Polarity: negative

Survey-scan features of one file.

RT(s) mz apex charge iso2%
807 368.980 5.1e0 - -
807 465.333 5.1e0 - -
807 138.898 4.1e0 - -
807 183.018 7.1e0 - -
808 311.172 3.0e1 - -
808 161.869 9.1e0 - -
808 145.928 6.0e0 - -
808 170.834 2.1e1 - -
808 486.296 1.6e1 - -
808 159.865 8.9e0 - -
808 183.852 6.1e0 - -
808 771.468 5.7e0 - -
808 339.210 4.1e0 - -
809 325.183 1.5e1 - -
809 125.930 2.3e1 - -
809 112.985 1.1e1 - -
809 197.860 7.1e0 - -
810 117.930 3.1e1 - -
810 113.926 1.0e1 - -
810 961.403 3.0e0 - -
811 114.932 1.6e1 - -
811 118.905 7.1e0 - -
811 773.454 6.1e0 - -
811 112.989 1.5e1 - -
812 126.924 6.1e0 - -
812 118.931 1.1e1 - -
812 128.929 8.1e0 - -
813 125.928 2.6e1 - -
813 162.845 9.0e0 - -
813 208.828 8.8e0 - -
814 174.867 1.9e1 - -
814 127.870 8.1e0 - -
814 173.875 7.9e0 - -
814 714.179 6.1e0 - -
814 537.701 4.1e0 - -
815 145.927 1.0e1 - -
815 265.154 6.1e0 - -
815 129.938 4.4e0 - -
815 297.754 4.1e0 - -
815 199.848 2.6e1 - -
815 405.264 2.3e1 - -
815 172.827 1.5e1 - -
815 178.859 9.1e0 - -
815 713.166 7.1e0 - -
815 477.193 6.1e0 - -
816 311.164 2.2e1 - -
816 134.988 8.1e0 - -
816 217.863 8.1e0 - -
816 183.854 8.1e0 - -
817 182.853 4.6e0 - -
818 136.888 1.8e1 - -
818 170.832 1.7e1 - -
818 737.416 8.1e0 - -
819 838.494 7.1e0 - -
819 353.200 1.9e1 - -
820 272.792 1.0e1 - -
820 713.173 8.1e0 - -
820 112.984 1.2e1 - -
820 339.192 5.1e0 - -
820 772.488 4.1e0 - -
821 189.864 6.1e0 - -
821 335.768 3.0e0 - -
822 205.838 5.5e0 - -
822 144.922 2.1e1 - -
822 869.440 7.1e0 - -
822 276.792 5.1e0 - -
822 159.899 2.3e0 - -
823 127.873 9.1e0 - -
823 137.011 2.3e1 - -
823 272.785 1.1e1 - -
823 118.906 1.1e1 - -
823 112.980 9.1e0 - -
824 218.856 5.2e0 - -
824 753.419 3.0e0 - -
824 114.951 6.6e0 - -
825 300.873 1.0e1 - -
825 123.903 8.1e0 - -
827 171.875 7.1e0 - -
827 170.837 1.8e1 - -
827 293.181 1.5e1 - -
827 184.855 1.2e1 - -
827 272.795 1.1e1 - -
828 136.895 2.6e1 - -
828 103.923 6.1e0 - -
828 405.266 2.8e1 - -
828 176.828 4.1e0 - -
828 185.873 3.0e0 - -
828 697.491 3.0e0 - -
829 200.854 2.6e1 - -
829 170.834 1.7e1 - -
829 270.865 1.0e1 - -
830 137.009 2.6e1 - -
830 125.929 2.4e1 - -
830 144.926 1.8e1 - -
830 162.984 7.1e0 - -
830 114.933 1.9e1 - -
830 112.984 1.5e1 - -
830 102.952 8.4e0 - -
831 128.928 9.3e0 - -
831 136.891 2.3e1 - -
832 199.849 3.3e1 - -
832 475.792 5.1e0 - -
834 137.011 1.8e1 - -
834 197.860 1.0e1 - -
834 724.509 3.0e0 - -
835 114.936 2.7e1 - -
835 486.293 1.6e1 - -
835 101.929 1.4e1 - -
835 128.929 7.1e0 - -
835 496.734 6.1e0 - -
835 138.886 6.1e0 - -
835 127.934 5.1e0 - -
835 1051.733 3.0e0 - -
836 161.858 8.1e0 - -
837 170.832 1.4e1 - -
838 180.864 7.1e0 - -
838 405.264 1.8e1 - -
838 486.281 1.6e1 - -
838 101.934 1.5e1 - -
838 272.786 8.0e0 - -
839 113.928 1.6e1 - -
839 216.859 1.5e1 - -
839 241.806 8.9e0 - -
840 112.984 1.4e1 - -
840 200.854 2.7e1 - -
840 125.926 2.4e1 - -
840 170.838 2.1e1 - -
840 118.929 1.9e1 - -
840 208.826 9.1e0 - -
840 119.910 7.1e0 - -
841 223.028 2.0e1 - -
841 197.804 7.1e0 - -
841 174.828 1.1e1 - -
842 137.009 2.3e1 - -
842 344.864 1.2e1 - -
842 585.987 1.9e1 - -
842 172.872 1.5e1 - -
842 189.859 8.1e0 - -
843 136.894 2.1e1 - -
843 170.834 2.0e1 - -
844 200.859 2.5e1 - -
844 144.922 2.4e1 - -
845 113.929 1.2e1 - -
846 223.025 1.7e1 - -
846 135.894 1.0e1 - -
846 174.866 1.8e1 - -
847 199.856 3.1e1 - -
847 168.839 1.0e1 - -
847 132.867 7.1e0 - -
847 118.929 1.3e1 - -
847 153.872 7.1e0 - -
848 326.181 1.1e1 - -
849 172.825 1.0e1 - -
849 118.903 9.0e0 - -
849 136.890 2.4e1 - -
850 145.926 1.2e1 - -
850 127.932 6.1e0 - -
850 283.776 6.1e0 - -
851 299.778 8.1e0 - -
852 113.928 1.6e1 - -
853 421.229 1.7e1 - -
853 174.868 2.7e1 - -
853 118.925 1.4e1 - -
853 123.902 1.1e1 - -
855 112.983 1.7e1 - -
855 485.276 3.0e1 - -
855 102.942 2.1e1 - -
855 713.191 1.5e1 - -
855 326.197 1.2e1 - -
856 125.929 3.0e1 - -
856 263.162 8.1e0 - -
856 134.862 6.1e0 - -
857 353.204 1.2e1 - -
859 128.931 8.1e0 - -
860 297.786 5.1e0 - -
861 144.922 3.0e1 - -
862 125.928 3.3e1 - -
862 486.291 1.3e1 - -
862 265.141 7.1e0 - -
863 197.861 8.1e0 - -
864 276.790 1.1e1 - -
864 429.807 6.1e0 - -
865 200.858 2.6e1 - -
865 135.893 1.1e1 - -
866 174.862 2.5e1 - -
866 102.931 1.6e1 - -
866 713.174 1.1e1 - -
867 118.901 1.1e1 - -
868 485.281 2.9e1 - -
868 112.985 1.8e1 - -
869 144.926 3.2e1 - -
869 299.776 7.1e0 - -
869 170.833 1.6e1 - -
869 274.790 1.3e1 - -
869 234.812 1.2e1 - -
870 465.357 7.1e0 - -
870 102.943 1.8e1 - -
870 123.902 1.4e1 - -
870 210.822 9.1e0 - -
871 353.209 1.1e1 - -
871 200.859 3.2e1 - -
871 208.820 1.5e1 - -
871 486.280 1.4e1 - -
871 146.921 9.1e0 - -
872 326.188 1.2e1 - -
872 114.935 2.4e1 - -
873 421.229 1.9e1 - -
875 144.920 3.3e1 - -
875 101.929 2.0e1 - -
875 176.858 1.3e1 - -
875 168.836 7.1e0 - -
877 112.985 1.9e1 - -
877 656.431 1.2e1 - -
877 184.864 1.0e1 - -
877 329.133 6.1e0 - -
877 274.796 1.0e1 - -
877 120.899 6.1e0 - -
878 123.900 1.1e1 - -
879 183.855 1.1e1 - -
879 125.929 3.4e1 - -
879 485.282 2.8e1 - -
879 406.276 1.6e1 - -
879 713.171 1.4e1 - -
880 218.826 7.1e0 - -
881 101.931 2.4e1 - -
882 114.936 2.4e1 - -
882 197.860 1.1e1 - -
883 200.856 3.6e1 - -
884 101.935 2.0e1 - -
884 118.929 1.5e1 - -
884 135.897 1.0e1 - -
885 299.779 1.0e1 - -
885 927.387 6.1e0 - -
886 200.858 3.3e1 - -
886 925.256 1.1e1 - -
886 174.866 2.4e1 - -
886 170.829 7.4e0 - -
887 145.923 1.3e1 - -
887 344.856 1.0e1 - -
887 162.836 8.1e0 - -
888 406.273 1.8e1 - -
888 485.275 2.5e1 - -
889 126.928 7.1e0 - -
889 272.783 7.1e0 - -
889 137.006 1.5e1 - -
889 397.203 9.1e0 - -
889 926.238 8.5e0 - -
889 141.922 8.1e0 - -
890 102.955 7.1e0 - -
890 123.929 5.1e0 - -
891 183.855 9.1e0 - -
891 135.898 1.2e1 - -
892 172.867 1.6e1 - -
892 102.931 1.3e1 - -
892 137.012 1.2e1 - -
892 420.806 5.1e0 - -
893 184.861 1.3e1 - -
894 114.938 2.6e1 - -
894 406.268 2.2e1 - -
894 118.904 1.6e1 - -
895 197.854 1.3e1 - -
896 112.984 2.0e1 - -
896 120.897 7.1e0 - -
897 485.286 3.3e1 - -
897 118.927 1.9e1 - -
897 136.892 3.7e1 - -
898 713.171 1.5e1 - -
898 805.477 1.6e1 - -
898 125.899 1.0e1 - -
899 192.926 5.1e0 - -
900 176.863 1.5e1 - -
900 118.898 9.2e0 - -
900 173.870 6.1e0 - -
901 713.160 1.7e1 - -
901 214.855 1.3e1 - -
901 128.931 5.4e0 - -
902 272.794 2.2e1 - -
902 172.866 1.9e1 - -
902 293.183 3.6e1 - -
902 123.903 1.2e1 - -
903 234.822 2.3e1 - -
903 283.782 2.0e1 - -
903 308.759 1.4e1 - -
903 135.892 1.2e1 - -
903 803.520 8.1e0 - -
904 197.857 1.6e1 - -
904 692.540 1.5e1 - -
904 187.855 1.1e1 - -
904 300.869 1.1e1 - -
905 486.279 1.0e1 - -
905 102.939 2.2e1 - -
906 169.878 1.4e1 - -
907 101.929 3.1e1 - -
907 201.858 2.0e1 - -
907 118.898 1.0e1 - -
907 985.350 9.1e0 - -
908 101.933 3.6e1 - -
908 136.891 3.2e1 - -
908 383.699 1.2e1 - -
908 771.432 7.1e0 - -
909 113.924 2.8e1 - -
909 114.935 3.7e1 - -
909 125.898 1.0e1 - -
910 217.852 1.7e1 - -
910 197.859 2.2e1 - -
910 189.855 1.6e1 - -
910 123.903 1.5e1 - -
911 713.183 2.1e1 - -
911 208.826 1.9e1 - -
911 190.851 1.0e1 - -
911 400.707 8.4e0 - -
911 485.283 3.2e1 - -
911 326.185 1.4e1 - -
912 112.983 2.9e1 - -
912 184.864 2.6e1 - -
912 145.924 1.5e1 - -
912 274.790 3.8e1 - -
913 276.789 2.8e1 - -
915 201.855 2.5e1 - -
915 376.704 1.0e1 - -
915 272.795 3.0e1 - -
916 713.175 2.7e1 - -
916 374.719 2.6e1 - -
916 925.243 2.1e1 - -
916 210.826 1.4e1 - -
916 183.858 1.4e1 - -
916 697.477 1.0e1 - -
917 213.862 1.5e1 - -
918 383.704 1.7e1 - -
918 272.786 2.3e1 - -
918 184.863 2.0e1 - -
918 290.782 2.0e1 - -
918 102.932 1.8e1 - -
919 406.268 2.7e1 1 -
919 136.893 3.6e1 - -
919 176.860 1.6e1 - -
919 275.786 1.3e1 - -
919 712.503 1.1e1 - -
920 123.901 1.6e1 - -
920 169.876 1.4e1 - -
920 201.858 3.3e1 - -
920 118.928 2.7e1 - -
920 457.318 2.5e1 - -
920 837.467 2.3e1 - -
921 172.871 1.4e1 - -
922 374.715 1.9e1 - -
922 476.196 1.0e1 - -
922 837.488 2.2e1 - -
922 118.899 1.4e1 - -
923 273.793 7.1e0 - -
924 325.184 3.7e1 - -
924 191.850 1.2e1 - -
924 201.853 3.0e1 - -
925 485.271 3.0e1 - -
925 395.260 2.3e1 - -
925 925.244 1.9e1 - -
925 451.329 1.8e1 - -
925 276.783 1.6e1 - -
926 300.776 1.8e1 - -
926 217.850 1.5e1 - -
926 176.868 1.2e1 - -
927 172.871 1.1e1 - -
927 531.115 1.1e1 - -
927 693.508 9.8e0 - -
927 102.933 1.5e1 - -
927 135.891 7.1e0 - -
928 208.828 2.2e1 - -
929 174.865 3.7e1 - -
929 118.900 1.2e1 - -
930 123.901 1.3e1 - -
931 374.709 2.0e1 - -
931 692.495 1.4e1 - -
931 400.706 1.0e1 - -
931 184.865 2.6e1 - -
931 297.789 1.5e1 - -
931 141.926 1.4e1 - -
931 714.190 1.0e1 - -
933 627.426 2.9e1 - -
933 183.858 1.8e1 - -
933 421.225 1.5e1 - -
933 408.671 8.1e0 - -
934 374.717 2.6e1 - -
935 118.927 3.2e1 - -
935 395.260 1.7e1 - -
935 628.446 1.6e1 - -
936 485.283 3.5e1 - -
936 174.863 2.8e1 - -
936 234.812 2.5e1 - -
936 367.721 1.3e1 - -
936 471.324 1.1e1 - -
936 102.934 2.3e1 - -
936 837.476 1.9e1 - -
937 201.854 3.6e1 - -
937 276.783 2.2e1 - -
937 299.778 1.8e1 - -
938 283.785 2.0e1 - -
938 169.874 1.7e1 - -
938 406.679 8.1e0 - -
938 274.793 3.1e1 - -
938 406.269 2.8e1 - -
